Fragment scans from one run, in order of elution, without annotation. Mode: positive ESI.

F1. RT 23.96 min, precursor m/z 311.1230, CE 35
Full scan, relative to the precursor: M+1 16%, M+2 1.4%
   Ion m/z      Abund
=====================
  136.0054       0.04
  165.0157       0.20
  166.0075       0.18
  181.9848       0.76
  182.9976       1.00
  294.1654       0.11
  295.1476       0.11

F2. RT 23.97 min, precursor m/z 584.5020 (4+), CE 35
   Ion m/z      Abund
=====================
  387.4140       0.14
  569.2902       0.17
  575.9698       0.15
  655.0013       0.21
  691.8538       0.32
  697.9968       1.00
  715.7754       0.23
 1933.3694       0.13
 1971.1259       0.44
 1991.1571       0.26

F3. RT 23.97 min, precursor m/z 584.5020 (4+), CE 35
   Ion m/z      Abund
=====================
  569.2105       0.23
  576.1323       0.23
  649.1887       0.19
  654.9896       0.29
  692.0406       0.38
  697.9096       1.00
  698.5192       0.52
  715.9647       0.27
 1936.9012       0.33
 1967.8181       0.44

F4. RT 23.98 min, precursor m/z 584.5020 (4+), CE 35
   Ion m/z      Abund
=====================
  569.3295       0.16
  606.1602       0.16
  692.0524       0.32
  697.9797       1.00
  698.9623       0.25
  715.6828       0.27
 1967.0602       0.55
 1970.8245       0.19
 1984.8792       0.87
 1993.9915       0.33

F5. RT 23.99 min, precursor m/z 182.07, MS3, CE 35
   Ion m/z      Abund
=====================
  136.0312       0.19
  164.9545       1.00

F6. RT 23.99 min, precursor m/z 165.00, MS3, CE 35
   Ion m/z      Abund
=====================
  119.0612       0.26
  122.8970       0.24
  146.9991       1.00

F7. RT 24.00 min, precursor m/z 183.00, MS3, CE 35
   Ion m/z      Abund
=====================
  136.9964       0.14
  165.9619       1.00

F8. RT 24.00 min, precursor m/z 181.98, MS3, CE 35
   Ion m/z      Abund
=====================
  112.4028       0.02
  136.0305       0.14
  164.9505       1.00

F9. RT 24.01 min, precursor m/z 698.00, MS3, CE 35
   Ion m/z      Abund
=====================
  369.1430       0.16
  569.3002       0.53
  594.0129       0.21
  605.9062       0.60
  606.7178       0.37
  620.0010       0.19
  671.7540       0.15
  676.7123       0.31
  686.0325       1.00
  686.8294       0.38

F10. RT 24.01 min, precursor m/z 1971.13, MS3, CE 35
   Ion m/z      Abund
=====================
 1835.3904       0.17
 1836.2749       0.37
 1903.3499       1.00
 1914.3154       0.33
 1918.3208       0.36
 1923.5234       0.23
 1924.8843       0.32
 1942.0332       0.18
 1944.8308       0.93
 1968.5876       0.39

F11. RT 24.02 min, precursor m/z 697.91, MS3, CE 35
   Ion m/z      Abund
=====================
  351.9335       0.04
  563.3983       0.10
  606.5202       0.19
  611.8840       0.13
  655.3721       0.09
  667.4328       0.04
  677.6970       0.07
  679.9949       0.15
  686.2069       1.00
  686.9339       0.10

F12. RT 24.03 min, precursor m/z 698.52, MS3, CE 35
   Ion m/z      Abund
=====================
  259.2977       0.10
  285.8859       0.25
  286.5008       0.14
  341.2576       0.13
  346.5113       0.21
  569.3372       0.35
  606.0331       1.00
  655.2409       0.23
  674.4944       0.21
  686.5728       0.59

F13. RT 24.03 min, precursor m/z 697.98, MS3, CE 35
   Ion m/z      Abund
=====================
  183.0386       0.18
  369.0074       0.23
  370.3084       0.21
  563.7261       0.25
  605.8909       0.19
  611.8663       0.26
  612.5621       0.39
  680.2843       0.26
  686.2131       1.00
  686.9952       0.34

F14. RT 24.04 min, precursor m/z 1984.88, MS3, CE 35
   Ion m/z      Abund
=====================
 1859.4099       0.49
 1891.7957       0.96
 1924.5945       0.68
 1926.1257       0.44
 1946.9553       0.42
 1957.7849       0.81
 1962.7368       1.00
 1978.1746       0.59
 1981.9802       0.79
 1982.8835       0.98

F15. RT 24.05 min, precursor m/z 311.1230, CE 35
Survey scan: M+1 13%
   Ion m/z      Abund
=====================
  136.0714       0.05
  164.9654       0.18
  181.9974       1.00
  293.0824       0.02
  294.1982       0.08

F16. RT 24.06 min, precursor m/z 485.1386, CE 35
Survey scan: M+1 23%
   Ion m/z      Abund
=====================
  260.0444       0.02
  305.2593       0.07
  323.0794       1.00
  354.3098       0.02
  441.2169       0.04
  444.3004       0.06
  445.8972       0.08

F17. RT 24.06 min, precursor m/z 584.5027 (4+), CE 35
   Ion m/z      Abund
=====================
  692.1628       0.45
  697.6992       0.70
  698.3733       1.00
  715.5176       0.39
 1935.4481       0.54
 1940.9012       0.56
 1943.9672       0.62
 1976.1649       0.45
 1983.4835       0.58
 1990.1711       0.76

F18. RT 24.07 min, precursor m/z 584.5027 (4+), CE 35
   Ion m/z      Abund
=====================
  648.9420       0.26
  654.9539       0.34
  692.0422       0.28
  698.0131       1.00
  698.7383       0.32
 1905.8209       0.22
 1953.3303       0.51
 1970.1322       0.43
 1979.4918       0.49
 1994.3997       0.21

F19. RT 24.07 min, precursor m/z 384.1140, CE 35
   Ion m/z      Abund
=====================
  252.0712       1.00

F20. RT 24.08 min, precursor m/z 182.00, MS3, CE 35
   Ion m/z      Abund
=====================
  136.0186       0.22
  164.9979       1.00

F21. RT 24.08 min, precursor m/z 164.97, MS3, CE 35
   Ion m/z      Abund
=====================
  118.9657       0.14
  122.9013       0.20
  147.0196       1.00

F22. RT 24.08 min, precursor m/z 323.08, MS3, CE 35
   Ion m/z      Abund
=====================
  145.9211       0.83
  304.8778       1.00

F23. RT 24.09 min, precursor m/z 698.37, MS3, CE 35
   Ion m/z      Abund
=====================
  226.1826       0.10
  301.9655       0.08
  362.2620       0.07
  387.3839       0.06
  518.2486       0.05
  569.7587       0.06
  606.2489       0.56
  653.3333       0.07
  677.6720       0.22
  686.0612       1.00

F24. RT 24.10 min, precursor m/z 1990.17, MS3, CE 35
   Ion m/z      Abund
=====================
 1905.3086       0.23
 1925.4277       0.31
 1929.5149       0.23
 1940.1589       0.49
 1959.1819       0.24
 1961.5732       0.53
 1967.0977       0.54
 1973.0496       0.47
 1981.9558       0.99
 1983.1125       1.00

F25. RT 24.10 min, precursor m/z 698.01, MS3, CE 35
   Ion m/z      Abund
=====================
  328.0501       0.05
  563.1086       0.06
  583.7956       0.10
  599.9822       0.16
  606.2141       0.11
  607.1552       0.26
  612.0933       0.17
  679.7112       0.09
  686.2838       1.00
  686.8998       0.76

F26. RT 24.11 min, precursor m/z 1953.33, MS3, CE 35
   Ion m/z      Abund
=====================
 1836.4968       0.28
 1852.5525       0.30
 1909.6213       0.17
 1919.8015       0.17
 1921.5852       0.15
 1923.3967       1.00
 1927.1863       0.41
 1931.2498       0.33
 1944.2107       0.53
 1947.4160       0.43

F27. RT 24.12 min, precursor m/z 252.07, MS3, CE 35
   Ion m/z      Abund
=====================
  136.1145       0.25
  162.0703       0.30
  188.1445       0.07
  191.9923       0.12
  206.0620       0.69
  216.2391       0.06
  234.1092       1.00

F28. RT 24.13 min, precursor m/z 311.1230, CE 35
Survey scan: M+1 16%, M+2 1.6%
   Ion m/z      Abund
=====================
  136.0446       0.05
  165.0190       0.19
  182.0822       1.00
  293.1760       0.04
  294.1577       0.10

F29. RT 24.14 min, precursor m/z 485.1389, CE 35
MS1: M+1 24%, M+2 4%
   Ion m/z      Abund
=====================
  146.0524       0.06
  304.9405       0.11
  323.0436       1.00

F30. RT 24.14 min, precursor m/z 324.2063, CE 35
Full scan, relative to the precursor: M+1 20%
   Ion m/z      Abund
=====================
  212.0368       0.04
  268.2426       1.00

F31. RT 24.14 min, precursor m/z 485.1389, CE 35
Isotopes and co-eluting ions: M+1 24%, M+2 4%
   Ion m/z      Abund
=====================
  323.0751       0.69
  324.0728       1.00
  359.3097       0.03
  382.8540       0.02
  400.9940       0.08
  417.1538       0.02
  425.8755       0.06
  462.8761       0.07

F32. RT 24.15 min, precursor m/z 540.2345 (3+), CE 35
   Ion m/z      Abund
=====================
  240.3879       0.10
  454.9015       0.57
  518.8564       0.13
  525.2386       0.08
  528.5742       0.38
  634.0031       0.06
  636.3109       0.07
  649.8361       0.07
  681.5540       1.00
  682.6453       0.07

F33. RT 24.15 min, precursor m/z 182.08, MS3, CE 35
   Ion m/z      Abund
=====================
  135.9717       0.15
  164.9263       1.00

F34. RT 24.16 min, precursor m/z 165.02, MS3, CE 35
   Ion m/z      Abund
=====================
  118.9354       0.15
  123.0542       0.32
  147.0034       1.00

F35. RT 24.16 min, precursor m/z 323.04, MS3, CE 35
   Ion m/z      Abund
=====================
  145.9675       0.77
  304.9545       1.00

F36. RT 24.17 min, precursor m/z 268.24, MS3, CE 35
   Ion m/z      Abund
=====================
  212.1307       1.00
  252.1004       0.06

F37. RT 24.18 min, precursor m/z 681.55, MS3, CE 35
   Ion m/z      Abund
=====================
  500.2092       0.26
  534.3414       0.22
  569.1246       0.32
  573.7993       0.34
  617.5823       0.44
  633.0513       0.30
  638.0355       0.34
  646.7986       0.33
  667.7856       0.22
  672.4558       1.00

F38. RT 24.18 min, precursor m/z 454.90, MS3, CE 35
   Ion m/z      Abund
=====================
  198.3972       0.20
  226.1448       0.09
  309.1523       0.06
  391.3336       0.28
  395.2484       0.28
  397.8557       0.37
  439.6995       0.50
  442.6964       1.00
  443.5469       0.12
  445.3400       0.34

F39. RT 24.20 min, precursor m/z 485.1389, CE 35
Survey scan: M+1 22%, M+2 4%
   Ion m/z      Abund
=====================
  145.9908       0.04
  305.0809       0.08
  323.0685       1.00

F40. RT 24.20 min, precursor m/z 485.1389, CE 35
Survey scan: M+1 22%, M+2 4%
   Ion m/z      Abund
=====================
  306.1221       0.07
  323.1178       0.46
  324.2528       1.00
  462.2879       0.02
  468.0901       0.07

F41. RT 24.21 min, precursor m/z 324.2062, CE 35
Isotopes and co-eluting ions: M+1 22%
   Ion m/z      Abund
=====================
  212.0852       0.02
  268.1959       1.00

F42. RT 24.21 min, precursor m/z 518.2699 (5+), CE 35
   Ion m/z      Abund
=====================
  572.6553       1.00
  611.1386       0.69
 1829.6740       0.12
 1910.4095       0.07
 1967.8264       0.06
 1976.9679       0.07
 1985.0953       0.08
 1988.0863       0.09
 1994.5436       0.25
 1995.5002       0.08

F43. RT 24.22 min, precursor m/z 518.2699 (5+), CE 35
   Ion m/z      Abund
=====================
  458.3512       0.04
  489.1191       0.08
  540.6457       0.05
  572.7228       1.00
  606.9758       0.06
  611.2475       0.87
 1881.5072       0.06
 1966.4285       0.03
 1986.1002       0.05
 1993.4557       0.08

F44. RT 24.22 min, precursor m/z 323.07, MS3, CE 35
   Ion m/z      Abund
=====================
  145.9960       0.79
  263.0683       0.05
  304.8817       1.00

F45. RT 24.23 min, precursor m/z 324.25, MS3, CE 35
   Ion m/z      Abund
=====================
  146.0498       0.34
  147.0787       0.43
  264.2519       0.03
  278.0879       0.02
  305.9853       1.00

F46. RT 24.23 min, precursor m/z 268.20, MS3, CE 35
   Ion m/z      Abund
=====================
  212.0839       1.00
  252.1436       0.06

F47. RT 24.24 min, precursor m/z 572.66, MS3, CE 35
   Ion m/z      Abund
=====================
  433.2616       0.08
  474.6546       0.07
  519.2396       0.31
  521.8904       0.08
  526.0309       0.75
  540.5601       0.18
  544.8079       0.24
  561.4223       0.17
  563.8990       0.12
  565.5959       1.00

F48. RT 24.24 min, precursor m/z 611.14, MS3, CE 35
   Ion m/z      Abund
=====================
  474.8978       0.09
  564.4390       0.97
  565.4774       0.27
  568.6583       0.18
  572.5603       1.00
  592.3259       0.12
  592.9457       0.10
  596.7917       0.47
  602.6878       0.09
  604.4117       0.08

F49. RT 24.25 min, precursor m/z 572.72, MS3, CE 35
   Ion m/z      Abund
=====================
  465.5383       0.05
  480.2429       0.03
  519.2274       0.24
  521.8358       0.09
  526.1937       0.65
  540.6196       0.33
  544.5531       0.08
  545.1866       0.13
  561.6757       0.21
  565.6599       1.00

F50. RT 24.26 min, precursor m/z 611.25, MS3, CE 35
   Ion m/z      Abund
=====================
  541.3209       0.11
  545.1638       0.10
  560.6721       0.07
  564.6315       0.79
  565.6328       0.24
  568.7456       0.08
  572.7187       1.00
  593.0425       0.09
  596.7487       0.27
  597.4603       0.09

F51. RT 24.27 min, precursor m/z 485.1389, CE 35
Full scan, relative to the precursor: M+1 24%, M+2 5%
   Ion m/z      Abund
=====================
  146.0343       0.03
  146.9963       0.02
  305.8262       0.07
  323.0399       0.47
  324.1136       1.00
  445.0078       0.03
  479.4197       0.02

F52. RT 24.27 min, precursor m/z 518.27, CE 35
   Ion m/z      Abund
=====================
  284.2475       0.15
  302.1642       0.46
  452.6572       0.19
  458.4036       0.20
  475.1175       0.12
  477.6946       0.20
  484.4296       0.11
  485.6780       0.26
  488.5073       0.16
  489.1908       1.00

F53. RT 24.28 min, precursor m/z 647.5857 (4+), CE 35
   Ion m/z      Abund
=====================
  572.6848       0.28
  601.6747       0.83
  700.9762       0.29
  720.6176       0.19
  748.5799       0.24
  757.5071       0.49
  763.0519       1.00
  763.7139       0.48
 1954.8175       0.28
 1989.1207       0.46

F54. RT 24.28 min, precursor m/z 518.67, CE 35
   Ion m/z      Abund
=====================
  284.2489       0.17
  302.1592       0.26
  452.9283       0.10
  458.5336       0.27
  474.4890       0.13
  477.8017       0.14
  485.8225       0.14
  489.2910       1.00
  506.0083       0.10
  506.6104       0.15

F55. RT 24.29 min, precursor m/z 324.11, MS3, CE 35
   Ion m/z      Abund
=====================
  146.0580       0.24
  146.9730       0.44
  161.5714       0.03
  264.1658       0.02
  305.9118       1.00
  306.6785       0.03

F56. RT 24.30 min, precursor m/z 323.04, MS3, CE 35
   Ion m/z      Abund
=====================
  128.0829       0.02
  146.0105       0.59
  304.9573       1.00

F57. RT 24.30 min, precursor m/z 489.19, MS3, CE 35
   Ion m/z      Abund
=====================
  311.5029       1.00

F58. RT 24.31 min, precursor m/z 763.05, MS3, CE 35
   Ion m/z      Abund
=====================
  602.4098       0.39
  687.3023       0.21
  695.5279       0.91
  701.3538       1.00
  715.1204       0.22
  737.4417       0.29
  740.1526       0.35
  743.4000       0.16
  749.4232       0.46
  752.0635       0.35

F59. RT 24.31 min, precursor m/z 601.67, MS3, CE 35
   Ion m/z      Abund
=====================
  285.2867       0.16
  462.1160       0.34
  519.1743       0.52
  522.1617       0.31
  526.1188       0.78
  532.2879       0.16
  549.8738       0.27
  564.8481       1.00
  583.5936       0.28
  590.6906       0.39

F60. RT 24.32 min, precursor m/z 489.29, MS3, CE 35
   Ion m/z      Abund
=====================
  371.4682       0.04
  458.2765       1.00
  459.9954       0.07

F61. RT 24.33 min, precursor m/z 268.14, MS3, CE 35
   Ion m/z      Abund
=====================
  212.1107       1.00
  252.0969       0.05

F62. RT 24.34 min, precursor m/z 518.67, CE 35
   Ion m/z      Abund
=====================
  284.1852       0.24
  302.2841       0.36
  458.3901       0.46
  468.7886       0.07
  474.6505       0.09
  477.8900       0.13
  480.9394       0.07
  483.2753       0.10
  489.1165       1.00
  506.6673       0.09

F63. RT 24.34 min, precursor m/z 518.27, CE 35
   Ion m/z      Abund
=====================
  204.9278       0.05
  284.2336       0.26
  302.1382       0.29
  458.3158       0.80
  471.9200       0.07
  474.7786       0.06
  478.2177       0.04
  483.5731       0.14
  489.0663       1.00
  508.3726       0.10

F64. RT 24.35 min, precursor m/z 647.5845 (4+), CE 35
   Ion m/z      Abund
=====================
  572.7526       0.20
  601.3791       0.50
  720.4836       0.19
  757.3181       0.32
  758.2008       0.21
  763.2036       1.00
 1946.1566       0.26
 1969.3708       0.40
 1990.4021       0.22
 1994.8373       0.30

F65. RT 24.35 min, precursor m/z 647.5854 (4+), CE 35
   Ion m/z      Abund
=====================
  601.5663       0.27
  763.3101       0.61
 1896.3517       0.50
 1943.0927       1.00
 1944.2479       0.25
 1969.2985       0.28
 1972.5085       0.74
 1975.9606       0.61
 1995.6223       0.52
 1997.3717       0.28

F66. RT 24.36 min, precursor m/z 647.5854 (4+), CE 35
   Ion m/z      Abund
=====================
  757.6030       0.36
  763.2033       0.58
 1928.0424       0.32
 1929.1432       0.46
 1953.4613       1.00
 1954.1495       0.29
 1964.0634       0.55
 1966.9758       0.72
 1974.0970       0.29
 1991.6482       0.80

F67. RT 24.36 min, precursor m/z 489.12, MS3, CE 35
   Ion m/z      Abund
=====================
  314.6502       0.36
  449.5100       0.28
  455.1037       0.63
  458.1807       1.00
  480.4900       0.48

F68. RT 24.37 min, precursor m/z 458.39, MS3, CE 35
   Ion m/z      Abund
=====================
  424.8787       0.12
  446.3627       1.00

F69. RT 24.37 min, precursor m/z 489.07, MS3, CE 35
   Ion m/z      Abund
=====================
  226.3809       0.06
  458.1509       0.03
  461.8849       0.11
  477.7671       1.00
  480.2398       0.07

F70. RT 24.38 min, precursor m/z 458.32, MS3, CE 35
   Ion m/z      Abund
=====================
  240.2227       0.14
  412.8235       0.55
  417.6033       0.12
  433.3422       0.39
  449.2707       1.00

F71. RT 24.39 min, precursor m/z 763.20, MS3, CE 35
   Ion m/z      Abund
=====================
  695.4174       0.55
  700.6971       0.18
  701.3939       1.00
  706.8168       0.22
  715.1610       0.30
  742.9634       0.25
  749.2018       0.18
  749.8842       0.15
  751.6942       0.39
  753.7554       0.24

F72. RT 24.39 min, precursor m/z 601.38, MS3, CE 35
   Ion m/z      Abund
=====================
  303.3561       0.18
  501.8027       0.82
  534.4177       0.12
  549.8097       0.26
  574.9299       0.44
  583.2916       1.00
  584.4167       0.34

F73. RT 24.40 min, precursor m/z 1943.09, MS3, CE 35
   Ion m/z      Abund
=====================
 1808.0562       0.14
 1814.3079       0.08
 1829.3523       0.09
 1882.3035       0.09
 1898.0671       0.10
 1901.5315       0.59
 1907.6238       0.19
 1932.3796       0.16
 1937.9683       1.00
 1940.4592       0.39

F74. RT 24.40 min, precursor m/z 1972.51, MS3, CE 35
   Ion m/z      Abund
=====================
 1872.2517       0.32
 1893.0659       1.00
 1894.4307       0.85
 1909.9351       0.60
 1928.7109       0.31
 1936.7463       0.45
 1942.5037       0.34
 1955.3186       0.38
 1966.6704       0.29
 1968.0610       0.64

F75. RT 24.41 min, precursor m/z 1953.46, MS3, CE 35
   Ion m/z      Abund
=====================
 1823.3979       0.29
 1857.2803       0.33
 1891.5088       0.34
 1894.7771       0.50
 1921.5994       0.73
 1922.4490       0.29
 1928.0574       0.31
 1929.9631       0.77
 1936.9338       1.00
 1940.5730       0.28

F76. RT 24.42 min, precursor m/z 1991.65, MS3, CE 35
   Ion m/z      Abund
=====================
 1825.7292       0.43
 1832.4971       0.37
 1881.7146       0.29
 1889.9385       0.49
 1935.9067       1.00
 1954.1582       0.48
 1956.3975       0.26
 1982.9451       0.36
 1986.0215       0.94
 1989.0298       0.39

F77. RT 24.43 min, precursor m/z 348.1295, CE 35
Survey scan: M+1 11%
   Ion m/z      Abund
=====================
  203.1274       0.11
  214.1778       0.05
  231.1990       0.10
  259.1028       0.54
  277.1460       0.54
  303.0764       1.00
  304.1702       0.02
  315.0737       0.03
  330.2059       0.03

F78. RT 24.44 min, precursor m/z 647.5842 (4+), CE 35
   Ion m/z      Abund
=====================
  601.6010       0.26
  763.1855       0.67
 1815.8016       0.30
 1918.0499       0.33
 1924.4894       0.26
 1980.2195       0.36
 1987.5924       1.00
 1988.9745       0.39
 1991.8439       0.70
 1993.0153       0.49

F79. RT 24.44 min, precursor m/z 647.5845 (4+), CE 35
   Ion m/z      Abund
=====================
  601.3672       0.30
  757.6141       0.24
  762.9731       0.26
  763.7040       0.24
 1812.4811       0.71
 1914.4655       0.30
 1958.5416       0.45
 1979.5070       0.86
 1994.3020       1.00
 1999.7072       0.62

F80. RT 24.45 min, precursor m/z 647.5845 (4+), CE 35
   Ion m/z      Abund
=====================
  601.5459       0.52
  757.6088       0.29
  763.2729       1.00
 1900.0891       0.46
 1957.7472       0.44
 1971.9354       0.30
 1973.5042       0.39
 1980.2020       0.77
 1996.5577       0.30
 1997.3356       0.30

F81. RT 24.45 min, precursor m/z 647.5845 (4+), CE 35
   Ion m/z      Abund
=====================
  762.9633       0.13
 1937.2161       0.16
 1945.1686       0.29
 1952.2941       0.15
 1968.8824       0.15
 1981.7765       0.44
 1982.7516       1.00
 1984.1808       0.52
 1996.4225       0.20
 1998.3419       0.15

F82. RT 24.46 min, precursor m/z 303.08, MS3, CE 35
   Ion m/z      Abund
=====================
  162.0034       0.03
  186.1386       0.15
  188.0237       1.00
  214.0303       0.93
  216.1346       0.30
  232.1716       0.08
  257.0938       0.11
  260.2550       0.03
  275.5032       0.02

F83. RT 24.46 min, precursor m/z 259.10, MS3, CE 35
   Ion m/z      Abund
=====================
  203.1522       0.63
  214.1354       0.03
  231.0822       1.00

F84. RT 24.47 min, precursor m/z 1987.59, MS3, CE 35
   Ion m/z      Abund
=====================
 1902.2742       0.12
 1951.8267       0.12
 1954.4272       0.08
 1962.3445       0.08
 1965.8708       0.37
 1970.4756       0.09
 1975.0146       0.08
 1980.7087       0.08
 1983.7112       0.19
 1985.3179       1.00

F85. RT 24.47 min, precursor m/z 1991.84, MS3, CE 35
   Ion m/z      Abund
=====================
 1876.3171       0.19
 1902.5220       0.22
 1932.6208       0.37
 1940.6233       1.00
 1953.1023       0.36
 1959.5034       0.17
 1971.6423       0.33
 1982.3547       0.17
 1985.3792       0.15
 1988.7881       0.51

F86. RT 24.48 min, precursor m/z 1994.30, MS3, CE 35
   Ion m/z      Abund
=====================
 1903.5823       0.13
 1926.9143       0.26
 1942.1416       0.23
 1947.7271       0.42
 1965.9324       1.00
 1968.7224       0.25
 1980.1216       0.12
 1987.0940       0.53
 1989.3093       0.14
 1991.0344       0.41

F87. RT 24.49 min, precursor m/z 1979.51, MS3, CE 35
   Ion m/z      Abund
=====================
 1885.1653       0.07
 1929.4468       0.12
 1941.2468       0.09
 1953.6301       0.05
 1954.5623       0.05
 1959.7122       0.05
 1960.5713       0.15
 1963.4551       0.14
 1971.1838       0.17
 1976.2466       1.00

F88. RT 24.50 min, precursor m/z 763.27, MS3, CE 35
   Ion m/z      Abund
=====================
  686.7825       0.25
  695.1380       0.45
  695.7744       0.30
  701.0354       1.00
  702.1290       0.38
  706.2328       0.36
  714.9529       0.19
  748.3571       0.34
  749.2504       0.21
  751.7143       0.26

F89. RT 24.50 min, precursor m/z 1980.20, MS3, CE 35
   Ion m/z      Abund
=====================
 1792.3301       0.51
 1830.5994       0.22
 1944.7229       0.83
 1948.9822       0.29
 1952.2673       0.21
 1962.0623       0.38
 1963.9790       0.45
 1968.6301       0.39
 1969.7644       1.00
 1973.7556       0.56

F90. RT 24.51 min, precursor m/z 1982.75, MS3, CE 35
   Ion m/z      Abund
=====================
 1872.6553       0.29
 1892.8799       0.15
 1898.4617       0.15
 1915.7883       0.19
 1963.6470       0.14
 1965.2251       1.00
 1971.3901       0.19
 1974.5725       0.12
 1979.4329       0.14
 1980.1165       0.11

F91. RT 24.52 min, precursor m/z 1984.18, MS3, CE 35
   Ion m/z      Abund
=====================
 1905.5632       0.46
 1925.5034       0.28
 1931.7073       0.39
 1943.4114       1.00
 1946.2559       0.65
 1956.9124       0.23
 1958.1399       0.26
 1972.2834       0.24
 1976.2856       0.41
 1980.2024       0.30

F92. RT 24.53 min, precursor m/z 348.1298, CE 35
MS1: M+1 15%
   Ion m/z      Abund
=====================
  176.1422       0.03
  203.1406       0.12
  214.1238       0.04
  231.0883       0.14
  249.1299       0.03
  259.0891       0.43
  277.1988       0.45
  303.2607       1.00
  304.2869       0.03
  330.0633       0.12

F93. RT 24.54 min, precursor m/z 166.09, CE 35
   Ion m/z      Abund
=====================
  119.9398       1.00
  148.9079       0.10

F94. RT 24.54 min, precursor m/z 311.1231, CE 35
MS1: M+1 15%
   Ion m/z      Abund
=====================
  135.8882       0.06
  165.0300       0.24
  181.9870       1.00
  293.1832       0.04
  294.1797       0.10

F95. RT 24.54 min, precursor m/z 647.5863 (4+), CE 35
   Ion m/z      Abund
=====================
  601.4288       0.19
  762.8909       0.19
  763.6207       0.12
 1883.1877       0.15
 1955.3967       0.13
 1966.2443       0.17
 1989.8049       0.22
 1990.8790       0.33
 1991.9860       1.00
 1995.3407       0.14

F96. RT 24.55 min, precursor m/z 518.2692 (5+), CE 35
   Ion m/z      Abund
=====================
  489.4699       0.20
  540.6630       0.06
  572.7829       1.00
  607.2066       0.07
  611.2302       0.98
 1713.8995       0.06
 1948.2010       0.47
 1956.1443       0.15
 1985.4207       0.06
 1991.1599       0.07

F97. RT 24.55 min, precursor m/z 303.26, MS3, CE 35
   Ion m/z      Abund
=====================
   82.0064       0.03
  186.2697       0.05
  188.0498       0.93
  188.8618       0.05
  214.0916       1.00
  215.0978       0.03
  216.0694       0.37
  232.1301       0.18
  257.2088       0.29
  259.2894       0.07

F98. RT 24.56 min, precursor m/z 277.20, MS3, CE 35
   Ion m/z      Abund
=====================
  176.0535       0.09
  225.7359       0.06
  232.1183       0.64
  233.4016       0.04
  249.1661       1.00

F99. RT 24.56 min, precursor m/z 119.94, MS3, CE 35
   Ion m/z      Abund
=====================
   92.9964       1.00
  103.1079       0.35

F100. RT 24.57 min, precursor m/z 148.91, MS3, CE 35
   Ion m/z      Abund
=====================
  130.8784       1.00

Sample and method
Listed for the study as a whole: food metagenome, blank sample
Acquired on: LTQ-FT (Thermo Fisher Scientific)
Sample: organism: food metagenome; food: Tofu
Title: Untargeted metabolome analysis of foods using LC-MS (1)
